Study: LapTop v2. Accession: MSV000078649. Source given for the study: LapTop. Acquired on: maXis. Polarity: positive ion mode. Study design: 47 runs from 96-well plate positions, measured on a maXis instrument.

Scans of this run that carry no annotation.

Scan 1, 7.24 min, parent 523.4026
strong (>30%): 211.095 521.343 313.276 209.077
medium (5-30%): 267.121 335.271 212.092 145.104 147.119 133.104 107.085 188.160 197.137 161.068 314.273 123.121 171.097 406.256 243.130 245.137 366.154 145.081 95.083 206.085 213.028 447.368 177.090 187.152 152.985 239.178 447.321 133.068 165.049 488.318 129.079 135.078

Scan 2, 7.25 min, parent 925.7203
strong (>30%): 922.008 523.359 524.367 923.013
medium (5-30%): 525.360 789.980 629.450 421.278 153.127 526.364 483.391 545.338 321.125 421.307 481.326 922.672 229.919 449.322 677.964 922.606 371.167 629.411 335.176 921.655 246.756 271.133 107.088 376.292 565.957 267.119 383.302 175.991 345.206 370.168 533.375 862.485

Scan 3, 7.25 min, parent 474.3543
strong (>30%): 471.363 472.370 349.273 251.046 189.080 297.264 177.166 195.093 156.983 275.156 161.136
medium (5-30%): 453.328 149.092 214.103 230.198 358.817 123.119 157.102 271.127 303.149 111.084 135.119 145.016 176.167 193.201 139.040 149.138 205.158 265.103 335.981 363.162 140.158 217.088 205.082 233.112 287.202

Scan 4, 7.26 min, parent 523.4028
strong (>30%): 521.345 211.094 313.273 209.078 267.119
medium (5-30%): 210.078 212.095 314.280 171.105 481.338 505.351 199.007 312.116 463.369 476.399 294.207 436.054 121.037 126.101 163.065 202.196 133.113 252.140 196.131 246.232 336.736 365.204 159.116 198.775 227.116 256.128 261.148 503.337 121.067 521.465 95.084

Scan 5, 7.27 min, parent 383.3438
strong (>30%): 142.991 133.104 130.979 129.989 119.092 151.146 205.193 146.994 209.062 172.985 134.997 137.105 181.052 203.011 214.972 132.991 134.111 153.983 255.215 153.000 283.237 93.069 153.022 165.916 323.141 187.983 256.067 161.010 200.162 258.325 201.013 295.238 144.981 149.131 176.078 107.088

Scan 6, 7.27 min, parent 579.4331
strong (>30%): 577.405 267.123 576.393
medium (5-30%): 170.113 458.251 84.957 164.108 105.066 133.079 157.102 238.140 175.129 216.174 187.144 256.166 280.179 287.284 189.162 419.184 95.083 176.072 191.120 241.161 576.460 234.103 265.095 307.202 567.099 123.051 296.155 458.706 521.384 223.088 503.261 577.154 199.027

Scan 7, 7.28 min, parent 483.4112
strong (>30%): 481.347
medium (5-30%): 221.227 107.102 125.062 361.153 315.237 166.073 287.270 325.273 452.289 147.119 463.313 464.367 107.084 201.154 327.301 336.011 125.096 182.075 204.134 258.101 415.320 259.189 339.285 429.798 458.370 197.130 220.134 223.198 245.129 251.127 439.332 481.411 157.110 329.168 422.316

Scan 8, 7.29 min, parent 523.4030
strong (>30%): 521.344 313.273
medium (5-30%): 211.094 209.077 314.277 267.124 265.103 193.085 257.251 125.092
weak (<5%): 335.257 268.121 245.138 298.342 357.098 209.108 220.237 271.100 454.957 163.154 177.172 184.098 511.152 355.280 386.216 461.359 520.092 81.110 126.095 129.072 171.102 275.054 280.292 383.318 385.259 507.754

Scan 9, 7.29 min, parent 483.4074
strong (>30%): 481.355
medium (5-30%): 97.101 125.097 171.103 95.081 358.079 207.130 266.192 243.019 109.103 325.274 239.283 63.032 115.052 134.021 217.141 227.131 288.312 131.082 181.167 481.435 153.089 221.117 405.963 108.094 138.132 173.132 135.080 172.100 266.903 163.080 208.108 111.094 323.116 443.322 480.366

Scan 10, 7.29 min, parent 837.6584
strong (>30%): 523.355 423.306 834.555 835.570 557.285 229.155 383.322 521.336 835.633 259.272 121.069 549.372 758.468 217.205 588.797 199.130 99.082 80.046 421.325
medium (5-30%): 367.126 452.298 521.404 802.327 333.195 111.046 171.100 184.081 193.091 208.108 293.175 353.241 503.399 547.240 736.499 836.120 185.995

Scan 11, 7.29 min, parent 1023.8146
strong (>30%): 523.361
medium (5-30%): 524.364 521.345
weak (<5%): 525.368 522.347 313.278 267.124

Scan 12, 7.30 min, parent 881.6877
strong (>30%): 545.338 879.591 523.363 289.106 385.216 879.516 251.133 878.559 437.201 524.354 621.431 466.323 167.143 227.105 878.610 863.536 105.067 123.049 507.342 332.676 370.260 213.168 877.575 866.554 193.094 755.443 307.224 103.924 109.097 368.422 381.201 480.370 878.678 139.115 149.053 161.126

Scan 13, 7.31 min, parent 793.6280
strong (>30%): 791.523 791.613 789.504 439.322 365.144 485.318 668.850 780.604 659.436
medium (5-30%): 231.140 419.229 481.205 732.472 149.138 263.241 111.042 130.920 607.379 717.475 163.106 250.113 254.970 499.297 759.026 341.305 546.318 185.080 707.761 215.108 335.147 790.583 302.198 376.048 223.138 226.115 791.985

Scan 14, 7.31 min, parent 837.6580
strong (>30%): 835.529 834.517 523.360 383.197 472.332 834.566 834.591 363.283 69.096 151.092 279.168 446.250 145.095 653.378 333.129 109.101 200.162 343.198 469.354 115.050 245.134 265.129 378.308 174.881 280.122 337.127 420.339 443.284 209.090 227.100 274.131 307.161 658.028 777.474 179.065 304.195

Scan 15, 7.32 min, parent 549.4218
strong (>30%): 547.363 211.094 339.285 547.416 340.279 546.342 513.406
medium (5-30%): 145.100 110.059 184.117 493.344 347.353 231.097 172.128 121.101 309.291 546.390 119.091 161.102 161.123 308.169 530.350 214.971 48.980 243.130 267.117 293.130 323.158 128.075 208.143 399.295 170.099 201.114 203.101 211.140 223.097

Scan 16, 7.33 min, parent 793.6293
strong (>30%): 791.545 791.502 790.562 635.443 387.252 184.071 789.514 505.372 265.200 133.102 790.527 126.100 589.395 727.438 165.100 677.458 386.173 459.745 499.259 678.636 245.122 373.285 718.636 128.118 190.900 790.927 87.971 173.100 373.251 379.225 495.360 508.220 778.488 209.136 620.311 784.492

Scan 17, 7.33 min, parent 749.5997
strong (>30%): 747.489 747.523 746.512 684.440 293.174 401.219 689.466 449.215 745.485 402.233 745.525 483.259 495.435 626.925 276.245 292.946 453.778 295.084 353.226 725.149
medium (5-30%): 321.160 361.284 367.266 563.413 257.089 746.844 183.153 375.185 495.346 285.190 379.219 136.961 137.091 491.263 628.440 678.476

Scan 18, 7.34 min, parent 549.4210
strong (>30%): 547.354 547.387 211.092 319.146 430.924 134.063 485.256 110.092 509.265 374.127 215.178 233.112 250.158 93.075 485.294 511.340 391.273 489.371 95.044 113.056 200.120 479.337 140.983 265.096 480.287
medium (5-30%): 143.107 187.103 201.159 212.100 235.077 293.137 349.290 422.793 223.105 109.031 282.788

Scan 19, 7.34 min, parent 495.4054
strong (>30%): 493.352 381.275 492.370 313.272 180.127 493.391 138.099 455.296 95.084 316.961 129.068 131.087 215.134 225.139 423.288 427.313 207.102 381.816 251.171 412.471 197.135 361.262 424.299 493.310 257.197 321.245 335.254 185.139 155.119 239.245 243.127 342.176 116.061 430.338 460.146 480.330

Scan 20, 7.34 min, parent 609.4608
strong (>30%): 606.422 607.413 591.419 607.574 315.155 249.153 95.089 198.138 194.099 237.790 107.088 607.456 111.096 133.102 292.198 91.058 97.974 298.136 317.173 413.243 561.656 117.070 135.080 364.311 105.068 159.130 395.375 147.124 159.002 174.127 183.128 221.194 421.257 543.329 88.109 257.108

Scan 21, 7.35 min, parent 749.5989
strong (>30%): 747.523 143.083 165.087 137.079 199.080 289.147 307.152 129.065 159.123
medium (5-30%): 540.607 633.419 699.498 303.225 365.283 703.962 733.000 169.118 449.287 116.046 135.119 243.121 251.190 267.205 375.241 407.238 501.380 111.083 506.075 540.737 127.110 212.126 221.182 239.141 431.291 745.531 747.463

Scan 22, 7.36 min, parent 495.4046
strong (>30%): 183.096 382.282 423.279 482.027 381.274 229.263 260.820 265.715 184.102 95.083 226.119 242.087 388.662 93.081 424.299 137.896 313.252 325.139 112.132 265.151 127.042 303.201 362.245 175.113 249.155 304.195 341.295 171.066 293.215 427.229 462.294 477.345 156.122 197.111 352.229 188.119

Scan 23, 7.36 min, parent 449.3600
strong (>30%): 447.310 447.464 323.252 107.088 190.826 143.100 187.149 121.100 119.084 147.081 175.123 198.999 331.216 348.073 243.853 268.204 109.097 144.093 184.088 314.344 300.803 199.159 432.192 135.101 381.292 382.430 244.170 133.100 406.368 153.073 245.107 247.125 122.102 446.320 280.089 447.279

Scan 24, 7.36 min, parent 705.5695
strong (>30%): 703.457 447.274 265.106 403.242 701.980 279.155 365.169 251.155 456.111 240.811 636.456 701.487 448.453 119.086 359.212 399.279 471.390 211.094 589.376 701.452 95.096 194.126 228.130 263.102 326.298 450.278 503.336 348.681 385.470 177.090 297.264 657.018 185.087 385.306 449.324 529.696

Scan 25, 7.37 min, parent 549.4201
strong (>30%): 547.364 547.393 546.378
medium (5-30%): 137.131 165.067 507.356 119.082 447.321 547.770 249.186 327.301 511.382 293.168 369.201 465.361 95.048 531.381 179.013 506.339 109.070 161.095 163.073 178.848 431.283 59.994 223.100 241.162 546.441 97.061 235.087 321.256 432.399 142.940 150.047 203.147 227.142

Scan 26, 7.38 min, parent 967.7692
strong (>30%): 451.345 965.639 965.584 523.355 777.542 219.058 963.638 249.975 485.278 449.323 571.364 565.353 201.001 513.281 433.243 705.552 164.916 189.094 417.194 460.078 621.401 159.123 206.048 443.242 964.652 201.154 365.192 558.654 455.359 625.415 293.158 297.158 297.234 356.249 552.331 963.589

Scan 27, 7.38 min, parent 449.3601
strong (>30%): 157.102 193.088 167.025 180.990 129.065 413.336 433.371 197.132 322.245 95.085 119.082 346.232 391.325 363.245 111.077 60.015 139.164 201.131 246.145 108.051 186.133 171.011 209.137 90.016 121.093 176.926 249.149 409.306 179.120 325.250 150.052 190.137 284.117 325.214 445.086 188.168

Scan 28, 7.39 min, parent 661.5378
strong (>30%): 333.166 659.447 331.182 91.051 658.466 361.239 491.332 575.364 642.073 229.137 334.183 659.962 475.326 214.185 335.181 615.531 305.199 127.119 475.358 221.129 506.344 592.523 160.123 301.179 390.263
medium (5-30%): 586.430 625.916 657.880 158.964 197.093 266.757 303.187 514.236 175.110 361.190 361.323

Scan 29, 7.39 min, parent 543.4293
strong (>30%): 233.108 335.256 318.188 485.385 123.042 124.061 541.346 151.148 131.088 485.440 115.037 132.049 157.122 213.086 291.125 224.111 244.202 541.378 172.985 201.054 231.031 349.280 194.043 276.169 509.342 191.109 207.206 108.078 474.240 541.556 177.090 229.191 165.128 255.218 271.264 295.693

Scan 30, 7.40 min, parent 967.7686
strong (>30%): 965.603 456.367 449.328 965.660 385.201 191.181 966.168 535.364 210.114 130.091 453.302 227.152 450.322 966.007 278.156 67.924 455.354 771.675 382.023 261.164 203.110 519.366 368.163 491.249 913.735 141.073 283.083 319.140 167.090 173.129 199.131 276.179 317.179 347.272 440.238 451.344

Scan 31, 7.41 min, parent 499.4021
strong (>30%): 441.359 496.341 123.078 245.076 497.358 319.257 426.856 339.288 466.873 481.386 231.213 466.323 261.144 293.176 157.098 185.080 107.080 259.173 231.131 319.228 382.279 109.097 149.098 198.985
medium (5-30%): 331.213 482.404 208.109 262.142 396.028 496.561 132.085 313.277 495.854 131.086 307.831 442.343

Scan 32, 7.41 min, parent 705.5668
strong (>30%): 703.484 405.233 177.127 375.221 617.448 291.205 401.213 465.250 365.136 678.420 173.133 225.068 299.126 380.285 419.160 503.306 611.572 336.018 105.070 402.222 271.209 409.218 301.214 415.228 447.246 560.395 121.056 177.098 295.170 387.296 388.251 194.122 206.114 516.421 567.848 167.074

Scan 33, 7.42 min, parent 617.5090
strong (>30%): 615.415 317.173 318.175 427.352 614.423 203.012 246.120 336.169 366.158 456.363

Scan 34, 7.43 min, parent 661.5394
strong (>30%): 659.459 361.240 658.468 461.303 223.100 658.978 659.392 444.826 557.386 600.459 149.099 177.058 398.895 658.411 159.083 518.461 606.468
medium (5-30%): 207.102 241.138 353.159 363.223 354.274 361.311 657.455 133.102 135.085 345.196 186.133 429.217 454.292 109.066 136.119 269.156 577.409 607.330 628.919

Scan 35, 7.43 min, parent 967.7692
strong (>30%): 965.669 963.624 485.260 549.434 507.365 188.133 461.308 228.145 965.591 365.291 315.221 567.468 246.082 440.322 347.181 506.365 226.954 831.507 133.102 677.433 310.268 473.349 461.786 523.377 330.153 499.747 579.342 591.802 659.401 854.596 950.065
medium (5-30%): 231.149 353.174 459.303 135.075 561.379

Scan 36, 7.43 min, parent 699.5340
strong (>30%): 697.477 401.230 403.238 542.446 695.467 697.958 696.474 291.186 401.277 415.248 161.096
medium (5-30%): 697.589 673.003 359.213 477.390 152.191 207.060 283.260 628.446 173.101 265.145 436.802 499.325 225.121 269.172 364.049 475.341 149.097 169.121 177.079 249.149 373.251 444.242 226.948 293.212 440.221

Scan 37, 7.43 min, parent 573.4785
strong (>30%): 571.391 571.426
medium (5-30%): 261.153 147.074 426.478 119.089 152.106 263.212 149.909 205.093 450.941 146.934 347.250 210.119 305.800 524.364 175.145 401.287 438.845 368.720 316.233 569.996 173.131 305.220 333.181 410.834 556.386 233.109 269.107 473.357 488.507 557.578

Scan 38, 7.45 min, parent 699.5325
strong (>30%): 697.470 401.229 227.124
medium (5-30%): 697.562 402.236 445.243 696.502 361.185 419.244 513.384 141.856 696.447 693.042 121.102 422.307 630.401 125.093 303.163 307.186 695.976 159.145 169.123 347.207 377.229 497.319 185.112 626.353 695.456 695.877 596.144 109.116 427.299 503.270

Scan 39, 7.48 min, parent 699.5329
strong (>30%): 697.466 401.228 402.236 696.468 483.362 695.451
medium (5-30%): 697.926 313.283 319.217 445.235 233.082 240.181 422.237 605.562 556.309 642.453 681.513 339.105 634.456 269.103 338.212 677.389 312.302 475.826 657.459 253.217 408.322 446.247 459.345 540.494 283.159 338.131 489.139 525.325 355.266 389.274

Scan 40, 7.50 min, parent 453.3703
strong (>30%): 203.181 451.333 182.078 187.148 97.065 412.310 414.283 145.101 213.168 188.143 183.115 211.154 165.095 187.032 265.187 265.226 237.165 95.095 147.114 219.025 123.110 135.115 190.137 230.128 355.303 105.083 201.159 226.175 370.152 445.476 217.152 160.122 200.156 112.914 157.107 253.190
